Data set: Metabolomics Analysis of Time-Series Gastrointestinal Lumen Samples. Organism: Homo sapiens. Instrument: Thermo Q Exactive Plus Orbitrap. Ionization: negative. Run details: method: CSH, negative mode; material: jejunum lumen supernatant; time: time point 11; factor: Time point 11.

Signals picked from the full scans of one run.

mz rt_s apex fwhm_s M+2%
718.6106 464 2.3e5 4 49
330.9990 465 1.6e5 4 -
137.0259 465 1.6e5 3 -
115.9191 465 1.3e5 2 -
412.9167 465 1.2e5 4 -
379.2675 466 1.1e5 3 -
549.5602 466 1.6e5 5 -
116.9269 466 1.2e5 4 -
707.5969 467 3.9e5 5 -
234.9198 467 2.1e5 69 -
358.9450 467 1.4e5 2 -
619.4600 467 2.0e5 5 -
507.3737 467 1.4e5 2 -
213.1326 467 1.3e5 6 -
176.9823 467 1.3e5 2 -
508.3480 467 1.0e5 9 -
359.1518 468 1.1e5 6 -
215.0809 468 1.1e5 4 -
383.1735 468 1.1e5 4 -
447.2168 469 1.3e5 4 -
242.9844 469 1.0e5 6 -
233.9231 469 1.6e5 2 -
148.1116 469 1.5e5 9 -
577.4131 470 2.3e5 9 -
213.0147 470 1.0e5 7 -
434.3371 470 1.3e5 3 -
215.0808 470 9.3e4 5 -
288.0297 470 1.2e5 4 -
448.9954 470 1.1e5 7 -
146.9644 470 1.1e5 5 -
508.9350 471 1.0e5 6 -
239.0947 471 9.3e4 3 -
358.9450 471 1.4e5 3 -
291.0430 471 1.4e5 2 -
118.9680 471 1.2e5 10 -
212.0995 472 2.2e5 8 -
398.9859 472 1.1e5 9 -
705.5514 472 1.8e5 6 -
469.2097 472 1.2e5 2 -
135.0343 473 2.6e5 13 -
213.0890 473 1.7e5 4 -
370.2430 473 1.4e5 3 -
300.9113 473 1.3e5 3 -
126.0908 473 1.1e5 3 -
413.0015 473 1.0e5 2 -
212.9264 473 2.8e5 5 -
211.2263 473 2.8e5 3 -
379.2673 473 9.9e4 3 -
135.0343 474 2.1e5 4 -
336.9087 474 1.2e5 6 -
374.8935 474 1.2e5 2 -
139.0055 475 3.8e5 6 -
163.1114 475 2.4e5 26 -
409.2433 475 1.4e5 4 -
316.1032 475 1.5e5 2 -
137.0259 475 1.6e5 3 -
345.0145 475 1.2e5 9 -
140.9854 476 1.4e5 9 -
486.8987 476 1.3e5 4 -
872.7181 476 1.2e5 2 -
213.0218 476 1.5e5 7 -
156.9795 477 1.2e5 2 -
292.8905 478 2.3e5 4 -
282.2510 478 1.8e5 8 -
143.1062 478 3.1e5 43 -
276.9420 478 1.5e5 10 -
220.9947 478 1.1e5 9 -
186.1124 478 1.0e5 6 -
212.0203 479 9.8e5 3 -
213.1355 479 1.5e5 2 -
212.0483 480 1.8e5 7 -
279.2318 480 1.2e5 2 -
426.9320 480 1.7e5 5 -
483.3263 480 1.5e5 6 -
316.1030 480 1.5e5 4 -
213.1319 480 1.3e5 1 -
549.5598 480 1.2e5 2 -
702.6162 480 1.1e5 3 -
269.0876 480 1.1e5 3 -
118.0282 481 2.3e5 8 -
213.0888 482 1.7e5 4 -
670.5893 483 2.1e5 4 -
199.1693 483 1.2e5 2 -
212.0481 483 1.9e5 2 -
218.9624 483 1.3e5 3 -
211.2240 484 2.2e5 3 -
227.2007 484 1.2e5 29 -
414.8861 484 1.1e5 3 -
212.9261 484 2.8e5 3 -
211.2267 484 2.6e5 8 -
213.1346 484 1.6e5 18 -
141.0454 484 1.6e5 9 -
141.0218 484 1.3e5 10 -
694.6340 484 1.0e5 4 -
212.0203 485 9.8e5 3 -
322.9473 486 1.1e5 4 -
890.6841 487 1.8e5 3 -
370.8675 487 1.2e5 3 -
306.0256 487 1.1e5 3 -
892.6817 488 1.4e5 1 -
854.7077 488 1.2e5 5 -
855.7117 488 1.1e5 2 -
297.1524 488 1.0e5 3 -
135.0343 488 2.8e5 12 -
914.7285 488 1.4e5 3 -
213.1317 488 1.2e5 2 -
409.2431 488 1.0e5 4 -
198.0581 489 2.4e5 65 -
212.0481 489 1.9e5 4 -
192.9571 489 1.2e5 2 -
212.0993 489 2.2e5 12 -
212.0517 489 2.7e5 6 -
135.0342 489 2.5e5 3 -
137.0259 490 2.1e5 5 -
139.0055 490 4.0e5 17 -
156.9420 490 1.3e5 2 -
220.9948 490 1.3e5 3 -
705.5509 490 1.1e5 4 -
434.3369 491 1.5e5 3 -
156.9796 491 1.4e5 3 -
486.8988 491 1.2e5 4 -
370.2427 492 1.5e5 4 -
176.9823 492 1.2e5 4 -
325.1832 492 2.0e5 8 -
686.5560 492 1.3e5 3 -
492.3605 493 2.4e5 7 -
483.3262 493 2.4e5 3 -
284.2667 493 2.3e5 5 -
439.2821 493 2.0e5 5 -
577.4130 493 1.7e5 3 -
482.3316 493 1.6e5 5 -
256.0819 493 1.3e5 4 -
820.6405 493 1.3e5 2 -
795.5935 493 1.2e5 3 -
777.5913 493 1.2e5 3 -
379.2671 493 1.1e5 27 -
508.3476 493 1.1e5 9 -
507.3734 493 1.8e5 3 -
404.8960 494 1.4e5 6 -
135.0342 494 2.8e5 5 -
212.0959 494 2.3e5 23 -
220.0189 494 1.5e5 3 -
212.9294 494 1.4e5 4 -
450.3131 494 1.1e5 6 -
215.0810 494 9.5e4 7 -
115.9191 494 1.3e5 4 -
213.0144 494 1.1e5 5 -
235.9721 494 1.0e5 3 -
213.0215 496 1.6e5 15 -
445.2201 496 2.2e5 3 -
310.9013 496 1.7e5 3 -
159.1012 496 9.8e4 4 -
212.0483 496 1.5e5 5 -
398.9860 497 1.4e5 2 -
211.0661 498 1.0e5 5 -
211.2262 498 2.2e5 3 -
213.0890 498 1.8e5 6 -
215.0806 498 1.1e5 7 -
143.1062 498 3.2e5 19 -
157.0855 498 1.4e5 6 -
217.0379 498 1.2e5 10 -
235.9721 498 1.0e5 2 -
212.0483 499 1.7e5 5 -
192.9571 499 9.9e4 10 -
135.0343 500 2.4e5 7 -
508.9348 500 1.2e5 15 -
176.9823 500 1.9e5 2 -
143.9900 500 1.2e5 2 -
684.6054 500 4.2e5 5 37
137.0259 501 2.3e5 8 -
708.6501 501 1.5e5 4 -
352.9767 503 1.2e5 7 -
213.1344 504 1.5e5 5 -
212.0996 504 1.4e5 2 -
445.2200 504 1.9e5 13 -
141.0458 504 1.8e5 13 -
348.9649 504 1.2e5 2 -
873.6805 505 2.5e5 2 -
248.9962 505 1.0e5 7 -
849.6366 505 3.0e5 4 39
212.0484 505 1.5e5 2 -
141.0118 506 2.5e5 2 -
140.9849 506 2.1e5 4 -
213.0207 506 1.5e5 9 -
135.0343 506 2.7e5 8 -
141.0086 507 1.6e5 4 -
310.9012 507 1.7e5 8 -
212.1000 508 2.4e5 4 -
171.1377 508 1.9e5 8 -
232.9782 508 1.5e5 4 -
227.2006 508 1.3e5 10 -
212.0137 508 8.3e5 2 -
316.9833 508 1.5e5 3 -
213.0888 508 1.6e5 3 -
214.0790 509 9.4e5 40 -
876.6544 509 1.3e5 2 -
577.4133 509 1.2e5 2 -
336.9632 510 1.7e5 10 -
239.0949 510 1.2e5 7 -
246.9802 510 1.0e5 6 -
